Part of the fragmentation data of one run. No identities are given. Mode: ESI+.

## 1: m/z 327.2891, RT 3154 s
vs > 60 %: [98.904]
s 25–60 %: [233.000]
m 5–25 %: [57.041, 95.014, 137.059, 152.056, 153.065, 170.939, 174.989, 215.088, 228.036, 229.075, 243.136, 250.857, 251.188, 308.981]
w ≤ 5 %: [66.971, 70.994, 80.999, 88.079]

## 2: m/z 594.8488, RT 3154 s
vs > 60 %: [400.868, 428.665, 498.758]
s 25–60 %: [356.892, 384.670, 443.308, 456.701, 457.679, 470.723, 484.930, 485.676, 503.992, 512.987, 528.429]
m 5–25 %: [88.073, 284.312, 299.312, 318.138, 356.146, 357.217, 358.392, 379.699, 401.269, 401.776, 415.803, 425.043, 442.751, 443.693, 455.175, 499.317, 511.205, 513.690, 520.941, 541.429, 550.855, 552.780]

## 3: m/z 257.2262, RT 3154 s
vs > 60 %: [57.018]
s 25–60 %: [54.967, 69.101, 71.015, 83.057, 89.095, 95.038, 108.068, 121.032, 142.121, 159.033, 183.040, 201.059, 211.243]
m 5–25 %: [80.933, 85.052, 87.921, 97.094, 99.051, 102.949, 105.027, 106.992, 109.013, 118.975, 125.046, 130.983, 132.965, 135.161, 140.158, 147.087, 172.976, 199.103, 210.812, 214.807, 228.873, 229.192]

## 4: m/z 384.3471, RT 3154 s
vs > 60 %: [356.787]
m 5–25 %: [56.962, 58.937, 102.141, 117.071]
w ≤ 5 %: [70.994]

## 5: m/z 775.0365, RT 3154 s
vs > 60 %: [314.356, 315.287]
s 25–60 %: [425.917, 509.968, 577.884, 605.230]
m 5–25 %: [149.118, 184.103, 185.089, 224.980, 239.273, 240.117, 300.977, 314.706, 383.743, 424.848, 440.819, 467.959, 482.777, 510.438, 512.994, 525.004, 525.821, 535.069, 536.708, 538.971, 541.719, 542.090, 545.988, 551.957, 563.711, 591.084, 604.880, 609.828, 714.922, 715.386]

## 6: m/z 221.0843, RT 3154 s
vs > 60 %: [149.086]
s 25–60 %: [91.005]
m 5–25 %: [56.938, 72.959, 75.031, 93.091, 121.064, 177.025, 208.968]
w ≤ 5 %: [92.089, 95.076]

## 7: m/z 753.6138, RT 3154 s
vs > 60 %: [184.017]
s 25–60 %: [185.137]
m 5–25 %: [186.047]

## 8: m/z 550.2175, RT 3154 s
vs > 60 %: [384.714, 426.844]
s 25–60 %: [356.788, 468.820]
m 5–25 %: [221.086, 222.057, 239.107, 240.044, 510.903]
w ≤ 5 %: [223.081, 241.076, 301.207, 372.148, 383.900]

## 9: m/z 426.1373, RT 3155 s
vs > 60 %: [229.000, 355.741]
s 25–60 %: [383.789]
m 5–25 %: [58.954, 101.073, 230.830, 270.939, 271.247, 349.103, 355.023, 409.099]
w ≤ 5 %: [231.287, 382.731, 397.880]

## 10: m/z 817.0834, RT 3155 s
vs > 60 %: [184.046]
s 25–60 %: [185.080]
m 5–25 %: [83.103, 111.080, 285.076, 292.868, 310.210, 383.803, 395.652, 408.713, 440.941, 470.802, 483.231, 494.784, 498.819, 509.955, 513.540, 518.563, 523.991, 525.558, 526.092, 533.878, 551.749, 552.089, 557.107, 568.002, 584.053, 584.397, 615.771, 621.101, 621.875, 623.264, 677.563, 701.303, 757.147, 817.091]

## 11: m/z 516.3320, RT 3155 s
vs > 60 %: [88.061]
s 25–60 %: [88.947, 118.966, 327.255, 355.351]
m 5–25 %: [74.031, 98.086, 120.946, 126.954, 175.789, 182.942, 202.000, 241.259, 255.303, 266.995, 299.213, 309.323, 355.812, 357.163, 361.248, 396.932, 456.208, 460.208, 499.329]
w ≤ 5 %: [103.026, 136.908, 155.142, 213.889, 306.092, 324.960, 377.936, 402.276, 404.218, 474.061, 494.454]

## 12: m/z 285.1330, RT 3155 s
vs > 60 %: [98.995, 142.014, 143.023, 144.125, 268.852]
s 25–60 %: [54.905, 56.912, 87.990, 89.028]
m 5–25 %: [62.951, 69.043, 71.063, 83.041, 84.037, 85.072, 95.098, 105.056, 122.993, 125.054, 141.074, 146.871, 152.973, 155.046, 156.979, 160.892, 163.086, 197.059, 201.171, 211.164, 212.993, 222.921, 225.064, 243.125, 257.043, 267.193, 271.023]

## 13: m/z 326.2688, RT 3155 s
vs > 60 %: [242.035]
s 25–60 %: [59.033]
m 5–25 %: [57.046, 71.096, 121.072, 183.026, 284.031]
w ≤ 5 %: [89.014]

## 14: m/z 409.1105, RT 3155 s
vs > 60 %: [228.976, 270.974]
m 5–25 %: [87.992, 348.920]
w ≤ 5 %: [96.897, 247.065]

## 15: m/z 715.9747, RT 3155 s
vs > 60 %: [386.729, 428.804, 495.830, 512.898, 523.709, 581.008]
s 25–60 %: [356.808, 358.798, 384.674, 400.678, 427.797, 442.760, 443.711, 470.697, 484.955, 498.875, 516.698, 544.842, 551.738, 565.796, 593.975, 608.080]
m 5–25 %: [385.833, 399.898, 401.802, 402.703, 469.857, 471.066, 486.025, 510.678, 521.826, 537.860, 538.396, 538.833, 566.939, 701.000]

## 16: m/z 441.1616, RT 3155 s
vs > 60 %: [102.139]
s 25–60 %: [88.101, 99.083]
m 5–25 %: [58.958, 100.018, 352.235, 353.122, 355.738, 358.057, 371.822]

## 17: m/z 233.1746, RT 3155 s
vs > 60 %: [57.004]
s 25–60 %: [59.005, 68.972, 106.970, 159.111, 172.976, 177.124, 191.042, 215.013]
m 5–25 %: [77.016, 95.001, 97.124, 100.026, 105.056, 109.111, 116.938, 118.087, 119.031, 125.141, 133.094, 135.083, 144.848, 149.037, 150.894, 163.110, 171.034, 174.943, 176.810, 177.791, 186.911, 189.097, 203.014, 204.081, 204.763, 216.956]
w ≤ 5 %: [147.074]

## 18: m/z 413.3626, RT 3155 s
vs > 60 %: [102.102]
m 5–25 %: [71.014, 83.027, 85.061, 87.073, 97.034, 101.027, 111.124, 115.032, 121.012, 129.057, 157.018, 189.020, 215.149, 226.990, 255.263, 266.940, 274.926, 294.951, 300.682, 325.135, 329.125, 354.685, 355.754, 356.200, 357.895, 371.672, 384.712, 385.734, 395.297]
w ≤ 5 %: [166.983, 168.949, 182.969, 322.849, 371.040, 375.844]

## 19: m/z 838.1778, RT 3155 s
vs > 60 %: [552.992]
s 25–60 %: [468.851, 511.049, 525.856, 584.878]
m 5–25 %: [85.938, 184.079, 219.215, 225.069, 300.976, 340.965, 356.111, 357.052, 399.690, 412.431, 427.421, 468.353, 469.310, 477.263, 483.733, 484.855, 508.757, 526.205, 531.315, 539.797, 551.983, 557.764, 598.197, 630.959, 653.364, 670.149, 690.601, 708.287, 760.645, 779.978, 820.894]

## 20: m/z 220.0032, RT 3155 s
vs > 60 %: [95.033, 95.997, 177.920]
s 25–60 %: [140.950, 141.914]
m 5–25 %: [57.045, 76.937, 77.901, 80.982, 101.033, 105.043, 106.044, 110.130, 114.942, 118.874, 124.953, 132.899, 135.934, 138.123, 149.985, 159.056, 159.854, 162.094, 163.944, 191.873, 201.934, 205.098]
w ≤ 5 %: [84.013, 118.124, 148.098, 171.927, 203.110, 218.043]

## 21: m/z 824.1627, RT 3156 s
vs > 60 %: [552.899, 584.956]
s 25–60 %: [102.132, 184.046, 510.924, 525.919]
m 5–25 %: [195.034, 253.768, 318.149, 349.137, 356.739, 400.788, 409.926, 426.046, 468.811, 482.788, 483.753, 510.056, 511.545, 524.525, 549.424, 555.525, 556.687, 557.674, 558.001, 577.432, 578.610, 586.338, 619.661, 631.978, 652.917, 668.856, 689.514, 728.617, 765.193, 806.034]

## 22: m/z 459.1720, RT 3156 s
vs > 60 %: [167.009, 221.005, 225.036, 239.090, 240.082]
s 25–60 %: [72.971, 91.112, 148.967, 149.979, 168.018, 222.106, 226.023, 299.155, 299.714, 300.070]
m 5–25 %: [70.907, 73.956, 88.052, 91.871, 135.037, 141.977, 158.799, 202.915, 222.822, 227.003, 227.970, 250.055, 281.130, 281.744, 282.116, 295.105, 296.179, 298.673, 313.213, 370.246, 383.288]

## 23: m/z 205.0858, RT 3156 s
vs > 60 %: [177.939]
s 25–60 %: [114.868, 149.988, 159.952, 188.097]
m 5–25 %: [54.918, 56.944, 68.881, 81.034, 85.958, 87.102, 87.974, 97.111, 101.076, 104.059, 105.854, 107.120, 108.062, 109.017, 111.031, 119.017, 119.892, 121.097, 122.030, 124.165, 131.163, 132.848, 133.895, 136.013, 145.953, 148.910, 158.143, 162.150, 172.876, 190.962, 196.053]

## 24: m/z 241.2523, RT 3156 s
vs > 60 %: [56.985, 69.008, 102.056, 104.950, 223.066]
s 25–60 %: [54.954, 73.091, 81.007, 93.001, 94.990, 97.009, 100.040, 111.102, 123.026, 185.030, 199.239, 213.066]
m 5–25 %: [67.047, 70.976, 87.992, 98.053, 114.150, 121.135, 124.946, 139.052, 141.925, 142.958, 149.081, 152.962, 157.007, 168.168, 176.974, 180.918, 182.836, 195.111, 205.194]

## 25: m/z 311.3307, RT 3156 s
vs > 60 %: [221.085, 239.026]
s 25–60 %: [224.950]
m 5–25 %: [57.021, 73.027, 91.022, 227.001]
w ≤ 5 %: [69.008, 85.084]

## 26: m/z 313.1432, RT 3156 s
vs > 60 %: [54.984, 91.078, 139.143, 149.002, 202.987, 226.110]
s 25–60 %: [56.950, 81.063, 92.015, 93.036, 121.126, 149.965, 150.936, 185.071, 225.039, 226.962]
m 5–25 %: [55.907, 68.962, 71.046, 73.051, 75.008, 82.059, 82.970, 88.093, 94.991, 97.055, 101.122, 104.903, 107.078, 111.043, 132.997, 156.978, 159.008, 187.068, 223.182, 300.044]

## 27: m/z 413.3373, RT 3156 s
vs > 60 %: [56.983, 71.066, 353.115, 357.669]
s 25–60 %: [74.023, 101.002, 127.985, 128.958, 147.008, 176.882, 267.263, 385.716, 395.238]
m 5–25 %: [59.028, 60.034, 83.046, 87.075, 87.922, 98.029, 109.120, 115.048, 124.089, 140.873, 171.071, 181.893, 188.976, 197.100, 212.773, 219.231, 229.240, 295.273, 308.890, 312.132, 319.211, 341.834, 357.285]

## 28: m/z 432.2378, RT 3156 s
vs > 60 %: [119.086]
m 5–25 %: [89.104, 99.026, 102.070, 107.066, 135.044, 148.962, 362.105, 414.470]
w ≤ 5 %: [111.097, 167.109, 280.779, 361.803]

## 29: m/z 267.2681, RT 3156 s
vs > 60 %: [56.965]
s 25–60 %: [94.957, 98.941]
m 5–25 %: [54.985, 67.082, 68.965, 70.964, 72.979, 81.067, 82.984, 89.028, 91.033, 97.044, 101.074, 102.132, 107.095, 119.149, 120.874, 122.971, 133.148, 137.004, 147.049, 149.077, 151.124, 161.038, 163.103, 165.112, 168.981, 175.098, 179.168, 193.114, 206.968, 224.132, 224.966, 231.282, 248.748]

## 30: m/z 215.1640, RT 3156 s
vs > 60 %: [121.043]
s 25–60 %: [54.956, 100.036, 128.104, 180.000]
m 5–25 %: [57.016, 66.915, 68.997, 69.957, 71.011, 72.965, 81.034, 94.941, 96.963, 98.937, 100.884, 108.961, 111.141, 111.948, 116.994, 123.019, 127.082, 129.118, 131.152, 133.107, 141.146, 145.035, 159.168, 168.103, 169.023, 173.095, 186.883, 197.057]
w ≤ 5 %: [58.963, 140.032, 143.069]

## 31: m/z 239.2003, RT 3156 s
vs > 60 %: [102.107, 221.078]
s 25–60 %: [56.964, 73.048, 90.962]
m 5–25 %: [58.987, 60.053, 68.968, 71.016, 80.956, 83.072, 89.027, 95.003, 97.061, 105.016, 109.056, 123.095, 133.028, 136.991, 164.937, 183.094]
w ≤ 5 %: [54.980, 119.062, 139.007, 155.104, 160.973, 162.950]

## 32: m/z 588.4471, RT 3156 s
vs > 60 %: [88.050]
s 25–60 %: [570.458]
m 5–25 %: [80.968, 96.980, 100.054, 101.922, 117.035, 339.101, 345.170, 371.188, 382.794, 394.916, 398.298, 405.803, 413.680, 423.144, 442.746, 476.878, 485.974, 495.782, 506.987, 544.632, 553.206, 560.169, 571.422]
w ≤ 5 %: [105.060, 202.121, 226.052, 308.148, 309.196, 360.764, 471.059, 501.590, 535.212, 537.041, 573.269]

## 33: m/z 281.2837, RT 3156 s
vs > 60 %: [73.001, 267.015]
s 25–60 %: [56.955, 90.986, 264.983]
m 5–25 %: [54.992, 69.076, 70.992, 79.014, 80.930, 83.018, 85.067, 95.050, 97.055, 100.960, 105.059, 107.107, 108.986, 113.045, 137.063, 141.059, 147.166, 149.074, 150.000, 150.934, 155.048, 164.973, 197.023, 209.050, 221.068, 224.968, 226.952, 234.899, 238.957, 253.267, 263.220]

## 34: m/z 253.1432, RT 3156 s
vs > 60 %: [56.891, 98.986, 140.999, 197.108]
s 25–60 %: [68.977, 83.116, 97.084, 122.974, 137.029, 179.093, 228.989]
m 5–25 %: [54.940, 58.990, 66.982, 71.028, 78.962, 81.104, 89.019, 95.093, 103.118, 108.845, 113.005, 121.080, 132.975, 146.989, 151.011, 165.026, 175.038, 183.029, 189.129, 195.240, 210.866, 217.201, 225.046, 235.275, 236.279]

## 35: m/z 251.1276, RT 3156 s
vs > 60 %: [58.907]
s 25–60 %: [149.021]
m 5–25 %: [56.986, 95.068, 98.992, 120.112, 152.951, 233.141]

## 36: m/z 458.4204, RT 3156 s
vs > 60 %: [88.124]
s 25–60 %: [308.319]
m 5–25 %: [71.006, 74.073, 85.042, 98.042, 101.967, 102.912, 109.124, 111.004, 112.961, 152.879, 181.228, 184.870, 203.105, 241.154, 272.222, 291.025, 307.943, 340.007, 354.046, 356.990, 358.991, 360.699, 368.163, 375.089, 386.424, 395.261, 396.159, 415.868, 430.377, 441.320]
w ≤ 5 %: [191.139, 193.942, 376.740, 381.417]

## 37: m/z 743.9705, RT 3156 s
vs > 60 %: [511.854, 538.927, 620.901]
s 25–60 %: [412.726, 427.871, 454.753, 497.007, 525.776, 578.804]
m 5–25 %: [184.076, 355.146, 357.029, 384.963, 399.907, 400.761, 426.882, 428.781, 441.698, 469.655, 469.991, 470.367, 470.743, 483.799, 484.153, 496.687, 498.671, 510.961, 537.716, 561.825, 591.989, 620.114, 701.933]
w ≤ 5 %: [440.755, 539.402, 554.924]

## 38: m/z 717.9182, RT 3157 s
vs > 60 %: [386.750, 428.666, 443.850, 495.736, 512.875, 523.900, 565.922, 580.809, 608.033]
s 25–60 %: [356.767, 358.707, 384.971, 400.967, 401.898, 425.764, 429.132, 470.985, 479.780, 484.693, 485.783, 498.898, 511.730, 527.880, 537.838, 544.935, 581.163, 593.810]
m 5–25 %: [142.027, 399.761, 402.667, 496.851, 516.786, 528.708, 538.876, 566.939, 700.933]

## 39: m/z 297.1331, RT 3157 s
vs > 60 %: [227.008]
s 25–60 %: [225.044]
m 5–25 %: [54.908, 56.889, 69.080, 72.948, 74.960, 80.995, 83.092, 85.030, 91.090, 93.071, 226.024, 228.973, 281.077, 282.976]
w ≤ 5 %: [97.118]

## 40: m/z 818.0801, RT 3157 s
vs > 60 %: [525.954, 553.049]
s 25–60 %: [184.023, 468.880, 526.971, 584.872]
m 5–25 %: [121.112, 184.980, 185.843, 233.178, 285.245, 370.684, 375.431, 382.746, 384.942, 396.926, 400.820, 425.928, 426.786, 428.867, 483.799, 484.566, 484.896, 485.309, 498.977, 499.832, 500.788, 505.769, 510.985, 521.766, 524.013, 550.973, 596.259, 657.322, 696.437, 758.351]

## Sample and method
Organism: Homo sapiens
Instrument: Orbitrap Eclipse
Run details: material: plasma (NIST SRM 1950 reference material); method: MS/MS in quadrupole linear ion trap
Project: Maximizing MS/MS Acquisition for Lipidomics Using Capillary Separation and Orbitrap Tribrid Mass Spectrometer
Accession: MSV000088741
